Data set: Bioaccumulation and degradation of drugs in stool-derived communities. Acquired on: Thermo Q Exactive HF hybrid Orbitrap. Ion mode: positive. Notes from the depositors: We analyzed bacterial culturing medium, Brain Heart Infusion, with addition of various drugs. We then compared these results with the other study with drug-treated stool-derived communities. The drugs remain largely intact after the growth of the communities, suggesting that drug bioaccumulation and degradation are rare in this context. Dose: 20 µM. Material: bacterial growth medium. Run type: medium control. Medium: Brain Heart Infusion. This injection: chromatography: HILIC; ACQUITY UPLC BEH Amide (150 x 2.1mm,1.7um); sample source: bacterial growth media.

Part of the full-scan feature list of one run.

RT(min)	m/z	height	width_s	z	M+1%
0.34	143.959	3.2e6	2	-	-
0.34	118.065	3.1e6	4	1	8
0.34	326.920	3.0e6	3	-	-
0.34	336.803	2.7e6	2	-	-
0.34	303.904	2.1e6	2	-	-
0.34	505.749	1.8e6	2	-	-
0.34	364.798	1.7e6	2	-	-
0.34	72.938	1.6e6	2	-	-
0.34	145.954	1.5e6	2	-	-
0.34	128.951	1.2e6	2	-	-
0.34	171.149	8.5e5	14	-	-
0.34	130.967	8.3e5	3	-	-
0.34	129.959	7.8e5	7	-	-
0.34	116.972	7.3e5	2	-	-
0.34	309.895	7.1e5	2	-	-
0.34	318.887	6.8e5	3	-	-
0.34	95.974	6.6e5	2	-	-
0.34	114.964	6.4e5	2	-	-
0.34	147.978	5.8e5	2	-	-
0.34	210.058	5.7e5	2	-	-
0.34	96.962	5.7e5	3	-	-
0.34	146.973	5.6e5	2	-	-
0.34	98.962	5.4e5	2	-	-
0.34	304.902	5.3e5	1	-	-
0.34	163.965	5.2e5	2	-	-
0.34	282.883	4.8e5	1	-	-
0.34	390.837	4.7e5	2	-	-
0.34	197.001	4.5e5	4	-	-
0.34	503.753	4.1e5	2	-	-
0.34	119.090	3.8e5	4	-	-
0.34	114.956	3.7e5	2	-	-
0.34	403.829	3.7e5	2	-	-
0.34	74.061	3.6e5	1	-	-
0.34	218.154	3.6e5	5	-	-
0.34	304.916	3.5e5	2	-	-
0.34	111.056	3.4e5	3	-	-
0.34	112.956	3.4e5	3	-	-
0.35	140.996	2.5e6	6	1	9
0.35	405.824	1.6e6	3	1	15
0.35	180.159	1.5e6	13	-	-
0.35	107.071	1.2e6	4	-	-
0.35	462.727	7.7e5	2	-	-
0.35	377.829	6.7e5	2	-	-
0.35	107.518	6.4e5	3	-	-
0.35	400.845	6.3e5	3	-	-
0.35	141.954	6.1e5	2	-	-
0.35	108.518	5.1e5	2	-	-
0.35	313.929	4.4e5	3	-	-
0.35	141.950	3.8e5	2	-	-
0.35	160.964	3.7e5	3	-	-
0.35	299.913	3.4e5	2	-	-
0.36	141.983	2.0e6	6	-	-
0.36	692.345	1.7e6	2	1	42
0.36	125.071	1.6e6	4	-	-
0.36	166.097	1.6e6	3	-	-
0.36	536.165	1.1e6	2	-	-
0.36	327.918	1.0e6	3	-	-
0.36	332.911	9.3e5	3	-	-
0.36	708.511	7.1e5	2	1	59
0.36	202.123	6.0e5	14	-	-
0.36	125.972	5.7e5	3	-	-
0.36	202.996	4.7e5	6	-	-
0.36	155.992	3.4e5	2	-	-
0.36	680.480	8.7e5	3	1	60
0.36	663.454	7.0e5	2	-	-
0.36	537.166	6.5e5	2	-	-
0.36	207.124	6.0e5	3	-	-
0.36	537.536	4.1e5	3	-	-
0.36	354.932	3.8e5	3	-	-
0.36	103.131	3.7e5	3	-	-
0.36	449.814	3.5e5	2	-	-
0.36	654.332	3.3e5	2	-	-
0.36	565.567	3.3e5	4	-	-
0.37	201.991	8.8e5	3	-	-
0.37	433.819	8.7e5	3	-	-
0.37	119.086	7.7e5	2	-	-
0.37	355.876	6.2e5	3	-	-
0.37	279.159	5.8e5	4	-	-
0.37	490.192	5.7e5	2	-	-
0.37	475.311	4.9e5	2	-	-
0.38	488.194	1.6e6	2	-	-
0.38	87.044	1.5e6	2	-	-
0.38	169.977	1.2e6	7	-	-
0.38	351.235	3.6e6	2	1	22
0.38	205.144	2.1e6	2	-	-
0.38	358.201	1.7e6	2	1	19
0.38	338.342	1.6e6	2	1	26
0.38	605.392	1.3e6	2	1	37
0.38	226.012	1.2e6	7	-	-
0.38	182.978	7.4e5	4	-	-
0.38	477.365	5.9e5	2	-	-
0.38	585.400	4.2e5	2	-	-
0.39	179.154	2.2e6	2	-	-
0.39	177.112	1.9e6	2	-	-
0.39	213.139	1.8e6	2	-	-
0.39	220.170	6.7e5	2	-	-
0.39	158.154	5.7e5	4	-	-
0.39	304.202	4.9e5	2	-	-
0.39	421.251	3.9e5	2	-	-
0.39	191.164	3.7e5	3	-	-
0.40	559.165	3.5e6	2	1	27
0.40	600.192	3.1e6	2	1	29
0.40	426.230	2.7e6	2	-	-
0.40	454.262	2.7e6	2	1	23
0.40	130.050	2.5e6	2	-	-
0.40	472.236	2.3e6	2	-	-
0.40	500.267	2.2e6	2	-	-
0.40	248.148	1.5e6	2	2	38
0.40	217.107	1.1e6	2	-	-
0.40	239.128	1.1e6	2	-	-
0.40	592.390	1.0e6	2	-	-
0.40	188.001	1.0e6	2	-	-
0.40	165.139	8.2e5	2	-	-
0.40	502.268	6.8e5	2	-	-
0.40	429.214	6.6e5	2	-	-
0.40	163.075	6.2e5	2	-	-
0.40	474.236	5.7e5	2	-	-
0.40	393.220	4.7e5	2	-	-
0.40	290.186	4.7e5	2	-	-
0.40	557.170	4.2e5	2	-	-
0.40	598.196	3.6e5	2	-	-
0.40	211.087	4.8e6	2	1	13
0.40	331.285	4.7e6	2	1	20
0.40	531.134	3.9e6	2	1	26
0.40	572.161	3.7e6	2	1	29
0.40	172.956	2.6e6	2	-	-
0.40	234.132	2.6e6	2	2	28
0.40	358.244	2.0e6	2	-	-
0.40	359.316	2.0e6	2	-	-
0.40	250.165	1.8e6	2	-	-
0.40	135.092	1.7e6	3	-	-
0.40	147.113	1.0e6	5	-	-
0.40	313.274	9.9e5	2	-	-
0.40	178.123	9.0e5	2	-	-
0.40	174.953	9.0e5	2	-	-
0.40	175.119	8.8e5	4	-	-
0.40	151.123	8.7e5	2	-	-
0.40	376.342	6.9e5	2	-	-
0.40	64.016	6.9e5	2	-	-
0.40	213.983	6.1e5	2	-	-
0.40	369.246	5.7e5	2	-	-
0.40	199.975	4.9e5	2	-	-
0.40	529.139	4.6e5	2	-	-
0.41	345.264	3.7e6	1	-	-
0.41	355.284	3.6e6	2	-	-
0.41	373.295	3.2e6	2	-	-
0.41	222.185	2.7e6	2	-	-
0.41	207.086	1.7e6	2	-	-
0.41	224.113	1.5e6	2	-	-
0.41	348.311	1.3e6	2	-	-
0.41	262.075	1.0e6	2	-	-
0.41	401.240	4.9e5	1	-	-
0.42	73.065	3.9e6	1	-	-
0.42	223.988	1.9e6	13	-	-
0.42	146.060	1.7e6	1	-	-
0.42	119.086	1.4e6	1	-	-
0.42	311.185	1.4e6	2	-	-
0.42	164.107	1.1e6	3	-	-
0.42	150.091	1.1e6	2	-	-
0.42	236.128	1.0e6	2	-	-
0.42	306.218	9.7e5	1	-	-
0.42	228.196	9.2e5	2	-	-
0.42	240.123	8.0e5	2	-	-
0.42	186.149	7.0e5	2	-	-
0.42	292.202	6.4e5	2	-	-
0.42	228.007	5.5e5	7	-	-
0.42	341.924	5.1e5	13	-	-
0.42	181.134	4.2e6	2	-	-
0.42	207.186	3.2e6	1	-	-
0.42	138.091	3.1e6	2	-	-
0.42	224.012	2.4e6	7	-	-
0.42	241.170	1.9e6	1	-	-
0.42	184.133	1.9e6	2	-	-
0.42	170.118	1.8e6	2	-	-
0.42	231.094	1.7e6	1	-	-
0.42	182.118	1.6e6	3	-	-
0.42	218.118	1.5e6	2	-	-
0.42	230.118	1.4e6	2	-	-
0.42	194.118	1.4e6	2	-	-
0.42	267.170	1.4e6	2	-	-
0.42	422.348	1.4e6	1	-	-
0.42	219.113	1.3e6	1	-	-
0.42	151.075	1.3e6	1	-	-
0.42	166.123	1.2e6	2	-	-
0.42	215.118	1.1e6	1	-	-
0.42	140.071	1.1e6	2	-	-
0.42	201.102	1.0e6	1	-	-
0.42	243.149	9.8e5	1	-	-
0.42	301.176	9.5e5	1	-	-
0.42	242.139	9.4e5	2	-	-
0.42	251.185	9.3e5	2	-	-
0.42	221.128	9.2e5	2	-	-
0.42	248.140	9.1e5	1	-	-
0.42	198.113	8.6e5	2	-	-
0.42	117.091	8.1e5	1	-	-
0.42	194.081	8.0e5	2	-	-
0.42	116.107	7.9e5	2	-	-
0.42	193.097	7.8e5	3	-	-
0.42	224.128	7.8e5	2	-	-
0.42	208.133	7.6e5	1	-	-
0.42	162.091	6.9e5	2	-	-
0.42	174.091	6.6e5	1	-	-
0.42	340.166	6.6e5	1	-	-
0.42	203.118	6.1e5	1	-	-
0.42	206.081	6.0e5	3	-	-
0.42	246.113	5.4e5	2	-	-
0.42	97.065	5.3e5	2	-	-
0.42	185.983	5.2e5	8	-	-
0.42	172.133	5.1e5	3	-	-
0.42	222.112	4.7e5	4	-	-
0.42	205.097	4.7e5	3	-	-
0.42	206.118	4.7e5	4	-	-
0.42	308.197	4.5e5	1	-	-
0.42	133.065	4.5e5	2	-	-
0.42	181.993	4.4e5	7	-	-
0.42	91.055	4.4e5	6	-	-
0.42	183.029	4.2e5	7	-	-
0.42	214.143	3.8e5	4	-	-
0.42	250.144	3.7e5	1	-	-
0.43	200.996	4.2e6	12	-	-
0.43	227.175	4.1e6	1	-	-
0.43	231.113	4.1e6	2	1	17
0.43	135.102	4.0e6	1	-	-
0.43	430.201	3.7e6	1	-	-
0.43	88.112	3.6e6	10	-	-
0.43	213.160	3.3e6	1	-	-
0.43	210.112	3.1e6	3	-	-
0.43	326.920	3.0e6	2	-	-
0.43	116.144	2.9e6	2	-	-
0.43	111.020	2.9e6	6	-	-
0.43	181.988	2.6e6	7	-	-
0.43	356.254	2.5e6	1	-	-
0.43	193.134	2.4e6	1	-	-
0.43	393.122	2.4e6	2	-	-
0.43	110.522	2.2e6	2	-	-
0.43	359.819	2.2e6	2	-	-
0.43	354.111	2.1e6	1	-	-
0.43	433.819	2.1e6	2	-	-
0.43	368.127	2.1e6	1	-	-
0.43	138.055	2.0e6	7	-	-
0.43	261.160	1.9e6	2	1	15
0.43	178.086	1.9e6	2	-	-
0.43	207.113	1.9e6	3	-	-
0.43	285.893	1.8e6	2	-	-
0.43	95.061	1.8e6	1	-	-
0.43	453.307	1.8e6	1	-	-
0.43	342.181	1.8e6	1	-	-
0.43	166.098	1.7e6	2	-	-
0.43	179.118	1.7e6	3	-	-
0.43	274.274	1.7e6	1	-	-
0.43	168.102	1.6e6	5	-	-
0.43	120.045	1.5e6	4	-	-
0.43	195.149	1.4e6	1	-	-
0.43	227.154	1.4e6	1	-	-
0.43	130.159	1.4e6	2	-	-
0.43	405.824	1.4e6	1	-	-
0.43	253.155	1.4e6	2	-	-
0.43	317.207	1.3e6	1	-	-
0.43	301.212	1.3e6	2	-	-
0.43	196.133	1.3e6	3	-	-
0.43	112.018	1.3e6	2	-	-
0.43	241.097	1.2e6	1	-	-
0.43	247.144	1.2e6	1	-	-
0.43	354.239	1.2e6	2	-	-
0.43	208.097	1.2e6	2	-	-
0.43	196.097	1.1e6	10	-	-
0.43	223.144	1.1e6	1	-	-
0.43	350.100	1.1e6	2	-	-
0.43	122.072	1.1e6	2	-	-
0.43	311.069	1.1e6	1	-	-
0.43	190.086	1.1e6	2	-	-
0.43	209.129	1.1e6	9	-	-
0.43	246.862	1.1e6	2	-	-
0.43	183.149	1.1e6	3	-	-
0.43	332.911	1.0e6	2	-	-
0.43	384.213	1.0e6	2	-	-
0.43	191.118	1.0e6	2	-	-
0.43	212.141	1.0e6	2	-	-
0.43	219.174	1.0e6	1	-	-
0.43	361.084	9.9e5	1	-	-
0.43	192.102	9.5e5	9	-	-
0.43	418.234	9.3e5	1	-	-
0.43	173.092	9.0e5	2	-	-
0.43	407.824	8.8e5	2	-	-
0.43	148.076	8.7e5	2	-	-
0.43	136.076	8.4e5	6	-	-
0.43	235.087	8.4e5	1	-	-
0.43	303.904	8.4e5	2	-	-
0.43	160.097	8.0e5	2	-	-
0.43	286.892	7.8e5	1	-	-
0.43	271.201	7.6e5	1	-	-
0.43	364.798	7.4e5	2	-	-
0.43	122.060	7.4e5	2	-	-
0.43	169.134	7.2e5	2	-	-
0.43	148.060	7.1e5	7	-	-
0.43	89.060	6.9e5	3	-	-
0.43	331.223	6.8e5	2	-	-
0.43	77.999	6.8e5	2	-	-
0.43	109.522	6.8e5	1	-	-
0.43	200.107	6.7e5	2	-	-
0.43	307.900	6.5e5	2	-	-
0.43	237.123	6.3e5	2	-	-
0.43	177.102	6.1e5	4	-	-
0.43	343.058	6.0e5	2	-	-
0.43	252.171	5.8e5	2	-	-
0.43	186.091	5.5e5	2	-	-
0.43	291.885	4.9e5	3	-	-
0.43	196.048	4.8e5	2	-	-
0.43	205.017	4.6e5	2	-	-
0.43	233.128	4.5e5	3	-	-
0.43	161.071	4.4e5	4	-	-
0.43	92.037	4.4e5	9	-	-
0.43	124.039	4.3e5	5	-	-
0.43	179.082	4.2e5	5	-	-
0.43	234.160	4.2e5	2	-	-
0.43	187.087	4.1e5	2	-	-
0.43	200.165	4.0e5	8	-	-
0.43	80.050	3.9e5	3	-	-
0.43	269.150	3.9e5	8	-	-
0.43	235.108	3.7e5	9	-	-
0.43	251.139	3.6e5	7	-	-
0.43	243.113	3.5e5	3	-	-
0.43	205.134	3.5e5	2	-	-
0.44	386.080	2.9e6	3	1	23
0.44	164.071	2.7e6	3	-	-
0.44	158.081	1.5e6	9	-	-
0.44	287.196	1.5e6	2	-	-
0.44	120.081	1.2e6	11	-	-
0.44	65.006	1.0e6	2	-	-
0.44	532.010	9.5e5	1	-	-
0.44	88.076	9.1e5	5	-	-
0.44	61.281	8.4e5	1	-	-
0.44	327.918	8.2e5	4	-	-
0.44	83.061	7.7e5	3	-	-
0.44	505.749	7.2e5	2	-	-
0.44	427.106	6.4e5	3	-	-
0.44	257.129	5.7e5	3	-	-
0.44	61.282	5.4e5	1	-	-
0.44	121.065	4.6e5	2	-	-
0.44	127.039	3.7e5	2	-	-
0.44	183.113	3.3e6	7	-	-
0.44	311.196	9.7e5	2	-	-
0.44	186.113	7.9e5	3	-	-
0.44	107.053	6.9e5	5	-	-
0.44	146.081	6.7e5	2	-	-
0.44	127.087	6.5e5	3	-	-
0.44	358.176	6.1e5	3	-	-
0.44	175.087	5.2e5	4	-	-
0.44	267.111	4.9e5	2	-	-
0.44	107.033	4.8e5	4	-	-
0.45	90.055	3.3e6	16	-	-
0.45	370.052	2.5e6	3	-	-
0.45	151.087	1.7e6	8	-	-
0.45	192.113	1.1e6	3	-	-
0.45	306.121	9.0e5	2	-	-
0.45	126.055	7.2e5	5	-	-
0.45	160.076	7.2e5	3	-	-
0.45	215.139	6.3e5	4	-	-
0.45	384.064	5.3e5	2	-	-
0.45	174.076	4.1e5	2	-	-
0.45	226.155	3.7e5	3	-	-
0.45	76.040	3.6e5	12	-	-
0.45	119.061	3.4e5	2	-	-
0.45	157.134	3.4e5	7	-	-
0.45	122.097	4.5e6	3	1	10
0.45	124.076	2.0e6	3	-	-
0.45	108.081	1.8e6	2	-	-
0.45	133.076	1.7e6	2	-	-
0.45	188.093	1.3e6	2	-	-
0.45	61.040	1.2e6	8	-	-
0.45	133.105	1.1e6	14	-	-
0.45	104.071	7.7e5	12	-	-
0.45	268.051	5.7e5	2	-	-
0.45	336.084	5.2e5	5	-	-
0.45	515.982	4.8e5	2	-	-
0.45	326.047	4.7e5	2	-	-
0.45	163.087	3.8e5	8	-	-
0.45	334.155	3.4e5	2	-	-
0.45	182.129	3.4e5	3	-	-
0.45	105.954	3.3e5	6	-	-
0.46	220.144	2.8e6	3	1	13
0.46	385.926	2.0e6	4	-	-
0.46	188.074	1.5e6	3	-	-
0.46	379.106	1.2e6	4	-	-
0.46	140.107	1.1e6	2	-	-
0.46	130.086	1.0e6	12	-	-
0.46	201.991	9.2e5	3	-	-
0.46	198.124	6.8e5	7	-	-
0.46	427.062	5.9e5	2	-	-
0.46	286.155	5.5e5	5	-	-
0.46	318.887	5.0e5	3	-	-
0.46	410.171	4.2e5	3	-	-
0.47	281.022	3.0e6	5	1	12
0.47	128.071	2.7e6	8	-	-
0.47	233.103	1.4e6	6	-	-
0.47	360.023	4.2e5	4	-	-
0.47	115.087	3.3e5	6	-	-
0.47	239.995	2.6e6	5	-	-
0.47	255.076	2.1e6	2	-	-
0.47	379.963	3.5e5	4	-	-
